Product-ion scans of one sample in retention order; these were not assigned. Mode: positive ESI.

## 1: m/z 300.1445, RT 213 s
m/z 167.9953[6] 170.0828[8] 199.0562[9] 227.0518[10] 240.1479[12] 242.0301[10] 252.9302[7] 254.2024[14] 282.1600[100] 283.0630[74]

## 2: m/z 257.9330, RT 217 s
m/z 82.0686[12] 142.1415[21] 170.1316[18] 187.1188[15] 198.1480[21] 213.1828[27] 214.1872[14] 239.2904[38] 240.1957[100] 241.0604[77]

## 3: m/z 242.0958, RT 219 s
m/z 106.0647[1] 201.0693[1] 242.0960[100]

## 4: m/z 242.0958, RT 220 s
m/z 154.0023[14] 182.0329[21] 184.1151[19] 185.1689[36] 196.0537[20] 200.1344[31] 201.0330[24] 213.9754[27] 224.0600[100] 225.0947[59]

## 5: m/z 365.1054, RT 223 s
m/z 179.0970[15] 185.1596[66] 203.0749[38] 220.0909[14] 266.9663[15] 284.9330[14] 305.1407[27] 337.3616[11] 347.2110[100] 348.1723[16]

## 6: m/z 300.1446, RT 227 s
m/z 114.1027[9] 168.0045[13] 196.0647[11] 224.0627[8] 240.0022[16] 254.3056[8] 263.8932[6] 268.2557[14] 282.2586[100] 283.1387[89]

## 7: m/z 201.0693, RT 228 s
m/z 113.1017[10] 114.9059[5] 142.0292[5] 155.0020[14] 156.8187[5] 159.1257[9] 160.0419[100] 165.1759[6] 169.0885[5] 183.0626[33]

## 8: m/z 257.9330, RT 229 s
m/z 170.0511[15] 173.1754[13] 183.1604[11] 185.1344[15] 198.2423[27] 208.8402[8] 212.8287[18] 229.1593[9] 240.2257[100] 241.1674[64]

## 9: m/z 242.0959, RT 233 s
m/z 106.0650[1] 171.1129[1] 201.0688[1] 214.0896[1] 214.2170[1] 242.0962[100]

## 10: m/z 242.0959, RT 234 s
m/z 88.0893[40] 109.0702[19] 129.0204[11] 141.9442[16] 182.1267[100] 185.8634[13] 213.0438[19] 214.2255[61] 218.9825[22] 225.2023[37]

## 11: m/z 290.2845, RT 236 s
m/z 169.1373[16] 193.1039[5] 194.0509[4] 205.1353[4] 227.0240[18] 228.9550[5] 230.2536[6] 248.0478[6] 273.1545[100]

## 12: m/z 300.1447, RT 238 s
m/z 145.1783[7] 172.1981[7] 211.9885[10] 228.1995[20] 240.1123[6] 242.2304[16] 255.2821[10] 272.3093[6] 282.3035[96] 283.2367[100]

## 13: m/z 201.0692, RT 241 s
m/z 99.0765[13] 115.1514[18] 128.9260[22] 141.1180[55] 142.0532[27] 157.9944[58] 159.9270[100] 177.9975[16] 183.0578[33] 184.1765[61]

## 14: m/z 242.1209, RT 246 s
m/z 100.1298[10] 111.0902[11] 123.1262[11] 154.8040[19] 158.0220[10] 182.0448[23] 183.0111[10] 206.2629[7] 224.1921[100] 225.1803[10]

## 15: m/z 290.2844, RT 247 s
m/z 167.2053[4] 169.0741[13] 172.9217[3] 185.1369[3] 227.0776[16] 230.2328[9] 237.1100[4] 255.1251[4] 272.0280[19] 273.1106[100]

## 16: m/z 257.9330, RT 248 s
m/z 110.9703[10] 142.1193[54] 143.1154[29] 199.0124[12] 201.0247[12] 213.0706[10] 229.1978[26] 239.1311[87] 240.1158[100] 241.0687[26]

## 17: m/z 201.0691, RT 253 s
m/z 114.0779[15] 126.0146[11] 138.0069[11] 142.0563[21] 156.8290[19] 159.2088[10] 159.9454[100] 169.0308[14] 173.0008[11] 183.1173[46]

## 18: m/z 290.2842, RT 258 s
m/z 132.1720[4] 169.1053[20] 185.0643[4] 195.7966[4] 227.0853[17] 244.9905[4] 248.2451[7] 273.2485[100]

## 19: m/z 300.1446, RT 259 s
m/z 170.1608[14] 212.1382[12] 213.1748[12] 240.2231[27] 241.2786[12] 242.0560[15] 256.2549[10] 264.0954[13] 282.1732[100] 283.0586[90]

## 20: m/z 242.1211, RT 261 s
m/z 88.1029[13] 147.0713[16] 167.1235[11] 172.1335[13] 179.0314[13] 181.9969[18] 206.2294[14] 214.1411[44] 224.1904[100] 225.1416[16]

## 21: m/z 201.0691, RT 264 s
m/z 88.0854[80] 111.0602[9] 114.0970[9] 115.0919[7] 142.1636[10] 145.1915[9] 159.9275[100] 173.1871[14] 177.9313[11] 184.1141[18]

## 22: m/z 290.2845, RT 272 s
m/z 167.1366[4] 169.0504[14] 185.1015[5] 203.0647[4] 227.0404[21] 230.2539[10] 231.0490[6] 248.1129[17] 273.1425[100] 290.2873[7]

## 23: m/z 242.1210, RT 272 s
m/z 106.0648[2] 171.1134[1] 201.0690[1] 214.0895[1] 214.2158[1] 224.1648[1] 242.1207[100]

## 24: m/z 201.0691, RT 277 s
m/z 88.0532[100] 137.1613[18] 139.9359[9] 141.0518[48] 142.0812[41] 159.0649[14] 159.9058[49] 172.0086[8] 183.0841[20] 184.1191[15]

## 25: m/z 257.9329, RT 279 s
m/z 139.9180[11] 142.1399[13] 143.0931[12] 144.1163[24] 170.0532[13] 197.1956[13] 229.0690[15] 239.1570[49] 240.2272[100] 241.1164[59]

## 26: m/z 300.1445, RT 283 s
m/z 212.1804[8] 215.0019[9] 234.1886[7] 240.1429[14] 241.1980[16] 254.1520[9] 255.1737[8] 258.2579[8] 282.2491[83] 283.1757[100]

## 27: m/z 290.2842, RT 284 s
m/z 164.1615[5] 168.9633[13] 185.1509[10] 226.9840[23] 231.2094[6] 237.1687[7] 248.2781[7] 255.2040[5] 272.0757[27] 273.0947[100]

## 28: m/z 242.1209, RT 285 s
m/z 81.0864[19] 141.9314[14] 168.1567[14] 182.0984[44] 183.1728[26] 199.0387[20] 200.0707[17] 214.2551[32] 223.9693[100] 225.1447[60]

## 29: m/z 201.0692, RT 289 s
m/z 88.1104[100] 114.0492[17] 117.0516[46] 141.0410[20] 142.0750[22] 159.0164[19] 159.9963[81] 178.0275[13] 183.1332[57] 184.0700[36]

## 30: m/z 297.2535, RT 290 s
m/z 134.8514[8] 209.1181[8] 233.2497[6] 237.2254[9] 251.2048[12] 255.2313[5] 261.2251[16] 265.1021[7] 279.1442[100] 280.2134[7]

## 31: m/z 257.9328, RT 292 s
m/z 141.0342[13] 141.9667[28] 170.1875[22] 199.2103[10] 212.1166[18] 215.0103[20] 229.2340[9] 233.2314[18] 240.2801[100] 241.1940[36]

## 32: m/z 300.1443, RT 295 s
m/z 96.9024[7] 100.0676[7] 157.0630[7] 210.2178[12] 211.0467[7] 212.2369[8] 213.2422[7] 256.3051[10] 282.2794[74] 283.1628[100]

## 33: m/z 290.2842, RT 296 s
m/z 164.0491[5] 169.0383[7] 185.0824[5] 204.1517[5] 227.0821[28] 231.8885[5] 248.1069[8] 259.2822[7] 272.2783[34] 273.0749[100]

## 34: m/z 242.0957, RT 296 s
m/z 106.0644[1] 171.1129[1] 201.0683[1] 242.0961[100]

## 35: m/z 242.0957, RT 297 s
m/z 142.0475[12] 155.0491[17] 156.1363[26] 166.1686[18] 182.1496[28] 196.1221[16] 200.1228[17] 213.9742[22] 224.1838[100] 225.0898[28]

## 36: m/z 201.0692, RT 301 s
m/z 88.1156[97] 109.0509[12] 114.0199[16] 142.0154[16] 146.9803[12] 156.0725[26] 159.9508[100] 165.0107[13] 168.8587[14] 183.0701[43]

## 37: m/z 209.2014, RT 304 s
m/z 89.0972[11] 109.0907[8] 120.9630[13] 139.1222[18] 148.9822[94] 153.1335[16] 167.0593[49] 173.0851[11] 182.1241[9] 191.1506[100]

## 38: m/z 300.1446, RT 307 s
m/z 123.0223[6] 172.1158[7] 212.0567[10] 239.1521[10] 240.2871[27] 254.1166[7] 257.0572[11] 265.3024[8] 282.1101[80] 283.2101[100]

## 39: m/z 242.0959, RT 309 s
m/z 106.0646[1] 171.1130[1] 201.0687[1] 242.0961[100]

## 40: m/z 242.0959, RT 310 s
m/z 100.0767[16] 117.0501[19] 149.1647[16] 155.0321[18] 182.0956[46] 183.1098[20] 197.8820[17] 213.8793[37] 224.2497[100] 225.2125[50]

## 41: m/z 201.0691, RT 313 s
m/z 71.0324[21] 98.0840[14] 133.1785[24] 141.0280[28] 143.0919[16] 155.1172[33] 157.9551[29] 159.9659[100] 183.0396[65] 184.0524[23]

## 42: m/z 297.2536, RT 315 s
m/z 151.0632[5] 155.0524[4] 157.0584[5] 209.0811[7] 251.1337[7] 261.1335[16] 269.3130[6] 279.2059[100] 280.3077[8] 281.2555[7]

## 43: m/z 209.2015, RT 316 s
m/z 137.0577[6] 139.1059[13] 148.9865[66] 150.9985[8] 153.1322[15] 165.0744[6] 166.9202[48] 177.1414[6] 182.1839[11] 191.0871[100]

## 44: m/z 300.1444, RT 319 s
m/z 186.1302[8] 187.1827[9] 214.2390[6] 240.2078[13] 242.2289[10] 265.2314[7] 272.2694[9] 281.2561[6] 282.2736[62] 283.2772[100]

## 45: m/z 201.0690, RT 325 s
m/z 113.9806[26] 139.8294[13] 141.0643[47] 141.9697[48] 155.1597[14] 157.9316[46] 159.9825[100] 183.0428[49] 184.1129[64]

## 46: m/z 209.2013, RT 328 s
m/z 123.1423[11] 124.0596[7] 139.0357[12] 149.0567[51] 150.0827[7] 163.1304[12] 166.9846[24] 182.1830[7] 191.0754[100] 192.1449[9]

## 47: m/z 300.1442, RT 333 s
m/z 184.0340[13] 190.1642[14] 199.0353[22] 213.1424[14] 240.1357[26] 240.9388[14] 256.2355[12] 281.1984[17] 282.0807[92] 283.1672[100]

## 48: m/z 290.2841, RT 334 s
m/z 123.0910[4] 165.0978[7] 169.0925[12] 205.0662[4] 225.8744[3] 227.1256[13] 232.0025[8] 248.2178[3] 273.1164[100]

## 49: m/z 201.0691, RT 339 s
m/z 84.0643[7] 89.0640[7] 109.0128[8] 141.9686[100] 147.0326[5] 154.9199[7] 159.0119[11] 159.9621[83] 178.0993[7] 183.1421[94]

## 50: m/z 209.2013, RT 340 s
m/z 100.0722[9] 120.9797[11] 138.9945[34] 149.0072[80] 150.8208[8] 162.9234[6] 167.1284[33] 173.0596[15] 182.2154[57] 191.0265[100]

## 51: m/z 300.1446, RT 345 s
m/z 158.1041[10] 172.1515[13] 227.9853[6] 239.2321[7] 240.1768[14] 241.1005[11] 258.0764[15] 268.0842[9] 282.0345[95] 283.1619[100]

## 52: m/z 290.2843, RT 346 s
m/z 169.1142[5] 227.0804[13] 231.1250[6] 233.2155[4] 248.3005[10] 273.1293[100]

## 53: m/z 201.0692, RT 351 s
m/z 114.0769[5] 117.1253[15] 129.1560[6] 142.1827[61] 145.1037[8] 159.1191[40] 160.0558[100] 173.1234[38] 183.0826[37] 184.2336[17]

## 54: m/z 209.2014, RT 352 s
m/z 123.0212[8] 135.1118[16] 148.9668[88] 151.1602[7] 152.1420[6] 153.1229[21] 166.1553[6] 167.0439[32] 181.2204[10] 191.0766[100]

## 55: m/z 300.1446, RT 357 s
m/z 178.1864[5] 199.1603[5] 200.2116[6] 229.1756[5] 251.1288[6] 254.3034[8] 264.2432[15] 268.3033[23] 272.3416[14] 283.1989[100]

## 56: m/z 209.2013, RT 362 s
m/z 100.0796[10] 108.9943[5] 127.1483[4] 139.0578[26] 149.0220[85] 151.1569[12] 167.0542[37] 181.1464[9] 190.9872[100] 191.8659[7]

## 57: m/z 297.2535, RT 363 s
m/z 156.1974[17] 195.2251[7] 209.1605[8] 227.1283[7] 237.1170[8] 239.2195[10] 261.3116[17] 265.1636[11] 279.1974[100] 280.1791[7]

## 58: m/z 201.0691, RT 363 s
m/z 142.0351[2] 159.9704[1] 201.0691[100]

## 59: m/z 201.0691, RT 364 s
m/z 111.1263[8] 128.9258[15] 139.0373[8] 142.1679[21] 155.0646[25] 157.9426[13] 159.1825[30] 159.9244[100] 173.1349[9] 183.1512[30]

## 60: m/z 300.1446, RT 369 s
m/z 172.1759[14] 200.0547[21] 239.8981[21] 241.0319[24] 254.0905[20] 265.1136[24] 268.1956[33] 272.2228[12] 282.1578[100] 283.0321[92]

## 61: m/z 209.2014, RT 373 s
m/z 100.1263[9] 113.0968[9] 120.9893[5] 139.1384[11] 148.9362[52] 150.9646[5] 167.0544[34] 181.0886[5] 182.1685[33] 191.0688[100]

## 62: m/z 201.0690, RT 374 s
m/z 142.0349[2] 159.9704[1] 183.0582[1] 201.0691[100]

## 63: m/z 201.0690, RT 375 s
m/z 111.9359[10] 113.9820[5] 127.0156[11] 142.0399[10] 143.0237[6] 159.0614[14] 160.0669[100] 173.0198[6] 183.1603[23] 184.0027[24]

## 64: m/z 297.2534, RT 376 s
m/z 156.1099[8] 165.0935[7] 209.0934[7] 225.2835[5] 251.1448[7] 261.3059[12] 265.2831[4] 279.2756[100] 280.2628[5] 281.2007[8]

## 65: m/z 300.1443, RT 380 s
m/z 212.1669[20] 240.0861[9] 241.0922[19] 242.2803[12] 244.1075[12] 254.0669[15] 268.2343[18] 272.1938[10] 282.1038[84] 283.2624[100]

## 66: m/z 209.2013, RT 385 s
m/z 121.1018[4] 123.1145[4] 139.0474[28] 149.0180[56] 152.0401[3] 153.1864[9] 167.0406[40] 181.1620[13] 182.1913[27] 191.0898[100]

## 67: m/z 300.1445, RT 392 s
m/z 100.0793[6] 239.2133[6] 240.2134[11] 241.2820[10] 256.2051[7] 257.3103[7] 265.2173[15] 268.2448[6] 282.0941[100] 283.2045[59]

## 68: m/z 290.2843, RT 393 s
m/z 96.9969[3] 169.0983[11] 227.0820[16] 248.2792[5] 262.2251[4] 272.9836[100]

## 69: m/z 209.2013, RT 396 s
m/z 112.9062[5] 135.0999[10] 139.0557[16] 148.9075[80] 153.1044[13] 167.0401[48] 172.9384[5] 177.0399[7] 191.0554[100] 192.1526[12]

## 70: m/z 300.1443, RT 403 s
m/z 172.2174[11] 210.2542[8] 240.2062[10] 254.2379[14] 256.2195[7] 258.0995[7] 265.2582[11] 272.1744[6] 282.1893[100] 283.1898[73]

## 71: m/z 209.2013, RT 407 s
m/z 122.9837[4] 139.0965[16] 148.9513[72] 150.1701[4] 151.1283[8] 153.1976[4] 165.1749[4] 167.0385[50] 191.0278[100] 191.8508[7]

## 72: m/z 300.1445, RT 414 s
m/z 154.9102[5] 212.2673[8] 227.0848[6] 240.1244[10] 241.0767[9] 244.1820[6] 256.3032[6] 268.2591[19] 282.2287[100] 283.1047[78]

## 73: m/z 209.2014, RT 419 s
m/z 121.1556[4] 139.1302[22] 149.0504[78] 151.1691[5] 153.1270[6] 163.1837[9] 166.8735[42] 177.0010[7] 182.1321[31] 190.9720[100]

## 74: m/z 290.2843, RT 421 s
m/z 125.0026[4] 169.1200[5] 185.1112[9] 200.1214[3] 213.0977[4] 221.1257[4] 226.8766[33] 231.1445[5] 233.0674[4] 273.2287[100]

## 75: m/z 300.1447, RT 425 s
m/z 113.1509[11] 117.0852[8] 147.0980[11] 200.0469[12] 240.2559[12] 241.1219[11] 254.0503[8] 268.2363[17] 282.1473[100] 283.2915[74]

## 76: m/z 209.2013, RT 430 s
m/z 100.0757[19] 121.1549[5] 139.0883[34] 149.0691[98] 149.8871[5] 153.1253[8] 163.0703[5] 165.0414[8] 166.9307[58] 191.1098[100]

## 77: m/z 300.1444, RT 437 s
m/z 212.1061[7] 226.1295[11] 240.1663[11] 258.2056[8] 265.1422[10] 268.2471[16] 270.9266[9] 272.0709[9] 282.2104[100] 283.1632[86]

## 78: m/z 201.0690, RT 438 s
m/z 80.9974[8] 83.0660[5] 127.1108[7] 158.9489[5] 159.9653[100] 167.1597[10] 173.1538[10] 181.9814[8] 183.0358[42] 184.0956[22]

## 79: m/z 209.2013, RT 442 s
m/z 120.9608[7] 122.9827[6] 137.1261[6] 138.9840[18] 148.9300[80] 166.9458[58] 181.0506[11] 182.1638[42] 190.2379[10] 191.0103[100]

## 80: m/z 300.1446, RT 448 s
m/z 212.1714[4] 230.2866[4] 240.1560[14] 241.2743[10] 254.2305[13] 256.0984[7] 265.1844[5] 268.3116[8] 282.1342[100] 283.2307[80]

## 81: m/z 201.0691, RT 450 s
m/z 88.9990[14] 114.9840[24] 118.9135[19] 126.8388[8] 140.8576[19] 142.0038[26] 159.9118[100] 173.0807[8] 177.9848[14] 183.1529[48]

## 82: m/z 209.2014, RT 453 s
m/z 139.1501[17] 148.9620[73] 150.1936[4] 151.0317[12] 166.9321[57] 167.9980[6] 173.8194[4] 176.8951[4] 182.2168[53] 191.0866[100]

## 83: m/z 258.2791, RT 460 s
m/z 140.1461[4] 214.0794[5] 223.0445[4] 240.2344[100] 241.0813[18]

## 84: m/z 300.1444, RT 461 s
m/z 86.0757[8] 152.0171[5] 186.0620[6] 216.2115[7] 240.2515[20] 242.0924[7] 259.2166[8] 265.2498[7] 282.1765[95] 283.2450[100]

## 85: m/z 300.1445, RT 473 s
m/z 168.2045[12] 214.9438[16] 241.0548[17] 255.0494[11] 265.1627[27] 268.1817[20] 269.2928[16] 272.2426[15] 282.1615[97] 283.1830[100]

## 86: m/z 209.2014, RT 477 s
m/z 139.1328[30] 149.0318[52] 151.0098[6] 152.1637[7] 166.1606[5] 167.0827[43] 177.1803[6] 181.0921[4] 182.2344[33] 191.0151[100]

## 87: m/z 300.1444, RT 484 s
m/z 226.0593[9] 229.0179[7] 239.2727[10] 254.1518[6] 258.7929[7] 266.2343[7] 268.0515[21] 272.2498[15] 282.1939[92] 283.1782[100]

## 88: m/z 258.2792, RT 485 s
m/z 97.0986[4] 107.9457[3] 143.1066[4] 198.1357[13] 212.1685[8] 216.0961[7] 222.1893[3] 238.1794[4] 240.1454[100] 241.0630[34]

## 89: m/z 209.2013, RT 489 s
m/z 100.0795[5] 111.0558[4] 133.1711[3] 139.1067[13] 148.9622[59] 152.9488[4] 163.1155[7] 167.0604[31] 182.1523[30] 190.9904[100]

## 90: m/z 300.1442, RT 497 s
m/z 211.2167[8] 213.1692[13] 242.3043[11] 254.1171[10] 258.1909[9] 264.1733[7] 265.0623[8] 282.2822[88] 283.1953[100] 283.8078[9]

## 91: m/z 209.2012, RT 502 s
m/z 123.1281[7] 135.1658[6] 139.1034[30] 149.0233[53] 153.0809[5] 163.0742[6] 166.1885[12] 167.0955[64] 182.2057[33] 191.0702[100]

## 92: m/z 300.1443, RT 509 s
m/z 187.1497[4] 213.1675[6] 231.1653[5] 240.2094[16] 241.0432[7] 257.8329[7] 265.1894[5] 268.3044[9] 282.2112[100] 283.1847[61]

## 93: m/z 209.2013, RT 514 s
m/z 109.0488[7] 134.9215[9] 139.1355[15] 148.9498[59] 149.9460[7] 153.0746[10] 167.0089[32] 182.1942[27] 190.0893[8] 191.0126[100]

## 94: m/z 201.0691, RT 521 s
m/z 98.9473[13] 142.0838[54] 145.0379[7] 156.9059[5] 159.0944[58] 160.0294[100] 169.0750[12] 178.0494[25] 182.1862[4] 183.0765[25]

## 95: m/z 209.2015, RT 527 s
m/z 134.8395[4] 139.0695[13] 148.9719[47] 151.1015[7] 152.0499[7] 163.1154[10] 166.9850[24] 173.1637[8] 182.1310[8] 190.9173[100]

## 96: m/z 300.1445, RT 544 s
m/z 114.0164[7] 226.1140[11] 240.1503[16] 241.0383[11] 254.2261[11] 268.1533[11] 272.3200[9] 282.2083[43] 283.1663[100] 291.1226[7]

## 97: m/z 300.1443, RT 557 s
m/z 113.0897[11] 212.2314[14] 226.2032[10] 240.2608[11] 240.9738[6] 257.9961[9] 268.2322[11] 272.2411[16] 282.2095[100] 283.2106[89]

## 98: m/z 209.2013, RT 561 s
m/z 124.0519[6] 135.0020[8] 139.1430[18] 146.9702[7] 149.0267[91] 163.1663[10] 166.8991[34] 181.0869[8] 182.1568[32] 191.0324[100]

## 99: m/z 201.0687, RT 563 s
m/z 58.0833[20] 119.1318[17] 141.0879[73] 143.1581[19] 155.1749[34] 156.0604[17] 159.0817[99] 160.0316[96] 183.0671[100] 184.0423[22]

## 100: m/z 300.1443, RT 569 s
m/z 151.1010[7] 226.1993[22] 231.2532[7] 239.9958[10] 240.9615[26] 265.2878[17] 268.2173[15] 272.2198[15] 282.2540[100] 283.2145[94]

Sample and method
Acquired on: LTQ Velos ETD
Method: LC-MS/MS lipidomics positive mode
Run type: blank
Data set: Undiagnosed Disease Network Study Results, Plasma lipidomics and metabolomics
